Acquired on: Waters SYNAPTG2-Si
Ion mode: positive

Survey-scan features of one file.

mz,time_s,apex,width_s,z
537.299,483,8.3e3,4,-
475.515,483,7.6e3,4,-
227.175,483,6.4e3,8,-
472.317,483,6.2e3,4,-
459.354,483,4.4e3,4,-
238.160,483,4.0e3,4,-
375.159,483,3.9e3,6,-
554.288,483,2.3e3,4,-
454.935,483,2.3e3,6,-
457.055,483,2.0e3,14,-
447.550,483,1.8e3,10,-
435.335,484,1.1e4,4,1
453.781,484,9.0e3,4,-
453.650,484,5.5e3,4,-
454.588,484,3.7e3,4,-
377.147,484,3.4e3,6,-
546.794,484,2.2e3,8,-
390.004,484,1.7e3,6,-
546.292,485,8.9e3,4,-
387.083,485,8.3e3,5,2
467.373,485,7.3e3,5,2
546.042,485,6.4e3,4,2
263.217,485,5.8e3,5,-
388.082,485,5.4e3,5,2
386.583,485,3.4e3,6,-
547.011,485,1.7e3,8,-
395.090,485,1.2e3,5,-
560.785,486,5.8e3,4,-
560.534,486,5.1e3,5,2
464.375,486,5.0e3,5,-
417.067,486,4.6e3,13,2
418.066,486,4.0e3,11,2
416.569,486,1.9e3,10,-
533.084,487,9.5e3,5,-
350.291,487,2.7e3,6,-
506.067,487,2.5e3,4,-
508.064,487,2.2e3,5,-
538.075,488,6.5e3,6,-
379.129,488,4.9e3,5,-
516.063,488,2.8e3,8,-
